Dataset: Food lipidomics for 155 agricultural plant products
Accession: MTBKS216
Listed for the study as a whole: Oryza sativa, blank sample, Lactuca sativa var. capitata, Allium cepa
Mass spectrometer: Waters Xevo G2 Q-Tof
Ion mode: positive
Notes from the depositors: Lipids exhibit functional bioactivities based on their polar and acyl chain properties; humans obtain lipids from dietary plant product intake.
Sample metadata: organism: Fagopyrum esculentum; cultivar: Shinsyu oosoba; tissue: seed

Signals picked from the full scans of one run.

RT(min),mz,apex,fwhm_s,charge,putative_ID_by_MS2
5.69,653.5820,5.4e3,15,-,
5.69,339.2889,4.0e3,10,1,
5.69,1020.7747,2.5e3,7,-,
5.69,1002.7502,2.2e3,7,-,
5.75,638.5715,3.1e5,11,1,DG 36:2; C39H72O5 [M+NH4]+
5.75,659.5018,9.5e3,11,1,
5.75,680.5995,7.4e3,11,1,
5.75,622.5498,3.9e3,10,1,
5.75,708.6131,2.4e3,12,1,
5.77,678.5663,4.9e4,6,-,C41H76NO6+
5.77,603.5341,4.7e4,8,1,
5.77,643.5273,2.0e4,12,1,
5.77,666.5998,5.0e3,14,1,
5.77,764.6368,2.5e3,5,-,
5.82,594.6042,3.4e3,7,-,
5.84,593.5956,5.2e3,7,-,
5.84,790.6569,2.8e3,7,1,
5.85,854.6871,3.8e3,5,1,
5.87,669.5423,3.6e3,10,1,
5.89,664.5867,2.9e4,10,1,C41H78NO5+
5.89,704.6142,5.9e3,6,1,
5.89,705.6144,3.5e3,8,1,
5.89,995.7779,3.2e3,6,1,
5.90,682.6328,3.9e4,6,1,C42H83NO5 [M+H]+
5.96,1021.7920,1.1e4,5,1,
5.96,887.5660,5.5e3,7,-,
5.96,1004.7640,5.5e3,6,-,
5.96,872.7167,3.8e3,6,1,
5.97,873.7138,2.5e3,4,-,
5.98,1026.7477,3.5e3,7,1,
5.98,1005.7711,3.8e3,5,1,
6.00,843.6870,2.0e3,2,-,
6.00,1027.7607,2.4e3,6,1,
6.02,842.6820,3.5e3,5,-,
6.03,654.5643,1.0e4,4,1,
6.04,228.1966,2.5e3,57,-,
6.07,517.2953,1.6e4,7,1,
6.07,684.6483,8.3e3,5,1,
6.09,645.5417,2.6e3,10,1,
6.09,227.1280,2.0e3,22,-,
6.11,680.5805,4.8e4,6,1,C41H78NO6+
6.11,279.1553,2.4e3,11,-,
6.15,640.5860,1.8e4,10,1,DG 36:1; C39H74O5 [M+NH4]+
6.15,696.6466,5.0e3,5,-,
6.15,904.7544,3.2e3,10,1,
6.15,870.6932,2.8e3,9,-,
6.18,856.7004,2.7e4,6,1,C53H94NO7+
6.18,605.5502,4.0e3,5,-,
6.20,997.7917,6.5e3,6,1,
6.20,861.6621,4.8e3,8,1,
6.20,980.7696,4.3e3,5,1,
6.20,792.6708,3.8e3,7,1,
6.23,666.6033,3.3e4,9,1,DG 38:2; C41H76O5 [M+NH4]+
6.23,631.5619,4.0e3,6,-,
6.23,930.7746,3.9e3,5,1,
6.24,671.5592,3.1e3,12,1,
6.26,1023.8079,1.1e4,6,1,
6.26,1006.7802,6.3e3,6,1,
6.29,622.6098,4.7e3,6,1,
6.35,871.5714,3.4e4,6,1,
6.35,844.7028,3.6e3,6,1,
6.35,845.6985,2.0e3,6,1,
6.36,668.6515,4.7e3,6,-,
6.37,692.6078,2.3e3,6,-,
6.39,837.6542,4.6e3,7,1,
6.40,832.6983,1.7e4,6,1,Sitoindoside I; C51H90O7 [M+NH4]+
6.40,710.6629,1.0e4,5,1,
6.40,680.6535,2.8e3,5,-,
6.40,251.1886,2.1e3,12,-,
6.45,982.7796,2.3e3,2,-,
6.46,392.2861,2.9e3,23,-,
6.47,906.7741,3.2e3,6,1,
6.49,999.8055,4.8e3,5,1,
6.50,858.7147,3.8e4,6,1,C53H96NO7+
6.50,863.6690,8.6e3,7,1,
6.51,570.5231,3.8e3,3,1,
6.51,879.6397,2.9e3,3,1,
6.53,1025.8221,3.6e3,6,1,
6.54,1008.7955,2.7e3,4,1,
6.55,932.7824,3.3e3,7,1,
6.58,932.7944,2.0e3,5,-,
6.59,149.9314,2.2e3,25,-,
6.60,642.5999,2.0e3,4,1,
6.61,1030.7840,2.4e3,6,-,
6.63,886.7467,4.8e3,7,-,
6.63,913.7645,4.5e3,8,-,
6.64,251.1846,1.9e3,16,-,
6.65,912.7606,6.6e3,8,-,
6.65,694.6601,3.3e3,4,-,
6.65,694.6743,3.5e3,4,-,
6.68,668.6168,8.2e3,9,1,
6.68,887.7497,3.3e3,7,1,
6.70,694.6445,2.9e3,3,-,
6.71,147.9324,2.5e3,5,-,
6.72,227.1297,2.0e3,4,-,
6.73,427.3818,2.1e3,3,1,
6.74,392.2883,2.9e3,11,-,
6.74,689.6198,8.1e3,5,1,
6.74,392.2865,3.0e3,75,-,
6.74,707.6224,2.2e3,2,-,
6.75,729.6132,2.0e3,3,1,
6.76,707.6351,2.8e3,7,-,
6.77,814.6676,5.9e3,5,1,
6.77,724.6573,2.4e3,6,1,
6.77,708.6363,2.3e3,3,-,
6.81,904.7567,7.0e3,6,1,
6.81,905.7573,4.2e3,8,1,
6.82,694.6331,1.2e4,9,1,DG 40:2; C43H80O5 [M+NH4]+
6.83,699.5895,2.3e3,8,1,
6.86,910.7299,3.2e3,5,-,
6.87,930.7772,5.8e3,10,-,
6.87,894.7182,2.4e3,7,-,
6.88,862.7414,2.5e3,7,1,
6.88,910.7494,2.1e3,7,-,
6.88,916.7780,1.9e3,3,-,
6.89,888.7622,3.0e4,8,1,C55H102NO7+
6.89,931.7754,3.5e3,7,-,
6.89,853.7285,2.0e3,6,-,
6.90,893.7183,4.5e3,5,-,
6.90,572.5404,3.5e3,5,1,
6.90,929.7900,2.6e3,7,-,
6.96,914.7764,2.1e4,6,1,C57H104NO7+
6.96,915.7773,1.5e4,6,1,
6.96,919.7334,3.8e3,8,1,
6.99,279.1566,2.0e3,4,-,
7.03,427.3767,2.1e3,37,-,
7.04,886.7472,4.4e3,6,1,
7.04,683.6317,3.0e3,3,-,
7.04,890.7786,2.9e3,1,-,
7.05,705.6079,2.8e3,4,-,
7.05,665.6204,9.2e3,5,1,
7.06,705.6168,2.7e3,5,1,
7.07,170.1292,2.7e3,186,-,
7.07,906.7711,5.7e3,10,1,
7.08,726.6751,2.1e3,5,1,
7.08,708.6475,2.1e3,6,-,
7.10,691.6356,1.0e4,5,1,
7.10,933.7945,3.8e3,3,-,
7.10,731.6211,2.1e3,3,-,
7.11,913.7731,2.5e3,2,-,
7.11,710.6539,2.3e3,5,-,
7.12,933.7860,4.0e3,3,1,
7.12,228.1970,2.5e3,29,-,
7.12,864.7615,8.5e3,6,1,
7.12,709.6416,2.7e3,2,-,
7.12,798.7298,2.1e3,4,1,
7.13,932.7903,7.5e3,11,-,
7.15,812.6514,9.0e3,6,1,
7.16,886.7444,1.3e4,8,1,
7.16,696.6468,7.0e3,8,1,
7.19,890.7771,2.6e4,7,1,C55H104NO7+
7.19,895.7290,3.4e3,8,1,
7.19,147.9321,2.2e3,144,-,
7.19,931.8009,2.0e3,9,-,
7.21,912.7611,1.5e4,8,1,C55H103NNaO7+
7.26,921.7481,2.6e3,8,1,
7.26,957.8149,2.0e3,8,-,
7.26,916.7927,2.4e4,8,1,C57H106NO7+
7.28,862.7464,2.9e3,11,1,
7.29,712.6588,4.4e3,7,1,
7.32,722.6639,7.8e3,7,1,
7.32,908.7867,3.9e3,6,1,
7.34,817.6128,3.5e3,4,1,
7.34,795.6279,2.9e3,4,1,
7.35,812.6529,6.5e4,6,1,
7.35,853.6757,6.5e3,6,1,
7.35,854.6794,4.8e3,5,1,
7.35,903.5230,4.4e3,4,1,
7.35,901.5219,3.4e3,6,1,
7.36,942.8087,6.8e3,6,1,
7.37,934.8031,5.8e3,8,1,
7.37,817.6024,2.9e3,5,1,
7.40,944.8182,2.6e3,11,1,
7.42,800.7369,2.8e3,8,1,
7.43,929.7900,4.2e3,9,1,
7.45,888.7622,5.0e4,7,1,C55H102NO7+
7.45,893.7134,4.2e3,6,1,
7.45,917.7848,2.8e3,10,-,
7.47,892.7919,7.4e3,10,1,
7.47,909.6861,2.1e3,5,-,
7.48,914.7783,4.3e4,9,1,C57H104NO7+
7.48,955.8013,3.2e3,10,-,
7.48,956.8104,3.2e3,11,-,
7.51,919.7344,4.1e3,10,1,
7.51,251.1860,1.9e3,29,-,
7.53,279.1594,2.1e3,26,-,
7.57,980.2836,2.0e3,4,1,
7.59,724.6796,4.9e3,5,1,
7.60,940.7952,2.4e3,9,1,
7.63,893.7731,2.3e3,3,-,
7.65,945.8252,3.6e3,12,1,
7.65,714.6729,3.2e3,5,1,
7.65,911.7106,1.9e3,9,1,
7.66,890.7781,5.0e4,10,1,C55H104NO7+
7.66,895.7359,4.5e3,11,1,
7.66,896.7253,2.5e3,4,-,
7.67,931.8046,4.6e3,10,1,
7.68,864.7613,8.0e3,6,1,
7.70,937.7258,2.0e3,12,1,
7.70,894.7363,2.0e3,10,-,
